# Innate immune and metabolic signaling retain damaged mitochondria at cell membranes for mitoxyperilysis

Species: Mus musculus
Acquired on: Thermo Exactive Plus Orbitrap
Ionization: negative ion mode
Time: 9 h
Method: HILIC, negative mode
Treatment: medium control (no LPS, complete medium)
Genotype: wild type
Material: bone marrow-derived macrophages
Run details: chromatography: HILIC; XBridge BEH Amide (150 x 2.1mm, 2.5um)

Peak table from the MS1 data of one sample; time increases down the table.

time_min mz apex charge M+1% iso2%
16.45 308.0306 3.3e5 - - -
16.45 287.0682 3.0e5 - - -
16.45 129.0558 2.4e5 - - -
16.45 756.5442 2.1e5 - - -
16.45 259.1296 1.9e5 - - -
16.45 143.1077 1.8e5 - - -
16.45 103.9567 6.2e4 - - -
16.49 855.0044 9.2e5 - - -
16.49 267.0983 6.0e5 - - -
16.49 702.0286 3.3e5 - - -
16.49 620.0249 3.3e5 - - -
16.49 476.9896 2.7e5 - - -
16.49 217.1192 2.7e5 - - -
16.49 97.0268 2.4e5 - - -
16.49 123.9020 1.7e5 - - -
16.49 65.0839 1.6e5 - - -
16.49 225.0269 1.3e5 - - -
16.49 417.0365 9.0e4 - - -
16.49 62.1868 8.2e4 - - -
16.49 92.9279 7.0e4 - - -
16.49 121.7287 5.7e4 - - -
16.53 610.9890 1.1e6 1 23 -
16.53 349.1018 9.2e5 - - -
16.53 554.0403 7.0e5 - - -
16.53 718.0484 6.3e5 - - -
16.53 141.0344 5.2e5 - - -
16.53 341.1969 5.0e5 - - -
16.53 140.9986 4.5e5 - - -
16.53 774.9978 4.3e5 - - -
16.53 774.0035 3.3e5 - - -
16.53 401.0417 2.5e5 - - -
16.53 124.0074 2.5e5 - - -
16.53 313.9814 2.4e5 - - -
16.53 236.9712 2.2e5 - - -
16.53 304.9667 1.5e5 - - -
16.53 387.1066 1.4e5 - - -
16.53 125.9003 1.4e5 - - -
16.53 130.0874 8.8e4 - - -
16.53 69.0034 5.0e4 - - -
16.53 60.4544 4.6e4 - - -
16.57 286.0600 7.5e5 - - -
16.57 368.0632 6.7e5 - - -
16.57 390.0334 6.0e5 - - -
16.57 797.5461 4.2e5 - - -
16.57 143.9912 3.9e5 - - -
16.57 398.9815 2.9e5 - - -
16.57 155.0326 2.8e5 - - -
16.57 897.5032 2.6e5 - - -
16.57 826.5232 2.2e5 - - -
16.57 499.0395 2.0e5 - - -
16.57 744.0159 1.7e5 - - -
16.57 348.9662 1.7e5 - - -
16.57 390.0003 1.4e5 - - -
16.60 82.0031 3.9e5 - - -
16.60 171.0276 3.7e5 - - -
16.60 365.9823 1.9e5 - - -
16.60 255.2327 1.8e5 - - -
16.60 395.9847 1.7e5 - - -
16.60 140.0083 7.4e4 - - -
16.64 636.0447 6.6e5 - - -
16.64 609.9961 5.2e5 - - -
16.64 91.6330 4.4e5 - - -
16.64 549.2304 4.3e5 - - -
16.64 482.9799 3.6e5 - - -
16.64 865.0332 3.1e5 - - -
16.64 800.0528 3.1e5 - - -
16.64 141.0403 1.3e5 - - -
16.64 226.0275 5.9e4 - - -
16.68 314.9783 6.8e5 - - -
16.68 316.9787 2.0e5 - - -
16.68 691.1902 1.8e5 - - -
16.68 644.9930 1.5e5 - - -
16.68 141.0435 8.0e4 - - -
16.68 75.0084 7.9e4 - - -
16.72 783.0292 5.2e5 - - -
16.72 456.0165 3.5e5 - - -
16.72 857.0021 3.3e5 - - -
16.72 785.0187 2.8e5 - - -
16.72 140.9701 2.0e5 - - -
16.72 555.0418 2.0e5 - - -
16.72 121.0295 1.9e5 - - -
16.72 795.0285 1.9e5 - - -
16.72 693.9973 1.8e5 - - -
16.72 554.0072 9.9e4 - - -
16.72 342.2002 8.1e4 - - -
16.72 141.0539 8.1e4 - - -
16.72 387.2269 7.4e4 - - -
16.72 181.0718 7.0e4 - - -
16.72 117.0193 6.3e4 - - -
16.72 140.9896 6.1e4 - - -
16.72 65.0818 5.7e4 - - -
16.76 60.0167 1.1e6 - - -
16.76 881.0534 1.1e6 - - -
16.76 846.0445 7.1e5 1 30 -
16.76 145.9654 5.1e5 - - -
16.76 826.0215 4.7e5 - - -
16.76 141.0348 4.5e5 - - -
16.76 141.0613 3.3e5 - - -
16.76 63.9619 3.0e5 - - -
16.76 447.9851 3.0e5 - - -
16.76 265.0745 2.5e5 - - -
16.76 141.0377 1.5e5 - - -
16.76 364.9858 9.0e4 - - -
16.76 64.8076 7.4e4 - - -
16.76 93.4756 7.3e4 - - -
16.80 396.9814 8.8e5 - - -
16.80 300.9914 8.4e5 - - -
16.80 197.0068 7.1e5 - - -
16.80 382.9952 6.6e5 - - -
16.80 115.0036 6.5e5 - - -
16.80 218.9887 4.6e5 - - -
16.80 629.0057 3.8e5 - - -
16.80 161.0457 1.9e5 - - -
16.80 128.0353 9.7e4 - - -
16.80 140.9924 9.6e4 - - -
16.80 452.0138 8.9e4 - - -
16.80 141.0639 8.9e4 - - -
16.80 117.9759 8.4e4 - - -
16.80 534.0160 7.8e4 - - -
16.80 141.0411 7.2e4 - - -
16.83 383.1494 1.1e6 - - -
16.83 335.0894 9.4e5 - - -
16.83 143.0235 2.8e5 - - -
16.83 880.5528 1.5e5 - - -
16.83 202.0156 6.3e4 - - -
16.91 169.0117 2.3e5 - - -
16.91 370.0108 1.6e5 - - -
16.95 390.1018 8.3e5 - - -
16.95 510.0111 3.6e5 - - -
16.95 87.0085 2.1e5 - - -
16.95 556.0151 1.6e5 - - -
16.95 180.9567 1.6e5 - - -
16.99 199.0701 8.3e5 - - -
16.99 145.9989 3.5e5 - - -
16.99 171.0276 3.2e5 - - -
16.99 144.0247 1.9e5 - - -
16.99 101.0607 1.7e5 - - -
17.03 487.1004 1.1e6 - - -
17.03 569.1044 1.0e6 - - -
17.03 405.0978 1.0e6 - - -
17.03 651.1087 9.9e5 - - -
17.03 815.1163 7.0e5 - - -
17.03 130.0511 6.0e5 - - -
17.03 323.0950 5.3e5 - - -
17.03 592.0150 1.9e5 - - -
17.03 278.0256 1.5e5 - - -
17.03 147.9960 8.1e4 - - -
17.06 112.0516 1.1e6 - - -
17.06 598.0361 8.8e5 - - -
17.06 213.0623 8.6e5 - - -
17.06 352.0270 6.5e5 - - -
17.06 190.0180 5.7e5 - - -
17.06 174.0408 4.7e5 - - -
17.06 436.0262 4.0e5 - - -
17.06 690.0708 3.7e5 - - -
17.06 362.0557 3.4e5 - - -
17.06 157.1234 3.2e5 - - -
17.06 61.9878 3.2e5 - - -
17.06 231.9785 3.1e5 - - -
17.06 608.0652 3.1e5 - - -
17.06 377.0685 3.1e5 - - -
17.06 772.0746 2.4e5 - - -
17.10 194.0547 1.1e6 - - -
17.10 516.0326 8.9e5 - - -
17.10 434.0299 7.3e5 - - -
17.10 680.0422 7.1e5 - - -
17.10 762.0460 6.7e5 - - -
17.10 682.0383 4.2e5 - - -
17.10 444.0589 4.2e5 - - -
17.10 526.0611 4.0e5 - - -
17.10 234.9756 3.2e5 - - -
17.10 131.0592 3.2e5 - - -
17.10 129.0557 2.3e5 - - -
17.10 233.1546 1.9e5 - - -
17.10 245.1141 1.7e5 - - -
17.10 215.0398 1.7e5 - - -
17.10 226.0276 7.6e4 - - -
17.14 477.9874 3.9e5 - - -
17.14 447.9852 2.0e5 - - -
17.14 147.9465 1.6e5 - - -
17.14 121.7287 6.6e4 - - -
17.18 692.0000 3.7e5 - - -
17.18 161.0457 3.0e5 - - -
17.18 193.0652 3.0e5 - - -
17.18 395.9850 2.0e5 - - -
17.18 143.1077 1.3e5 - - -
17.22 838.0477 1.0e6 2 70 -
17.22 879.5506 9.5e5 - - -
17.22 82.0031 5.1e5 - - -
17.22 867.0264 3.1e5 - - -
17.22 140.9728 3.1e5 - - -
17.22 140.9982 3.1e5 - - -
17.22 62.1864 2.8e5 - - -
17.22 785.0189 2.7e5 - - -
17.22 620.0244 2.5e5 - - -
17.22 774.0044 2.4e5 - - -
17.22 255.2328 2.1e5 - - -
17.22 65.0838 1.6e5 - - -
17.22 304.8829 1.0e5 - - -
17.22 140.0087 9.1e4 - - -
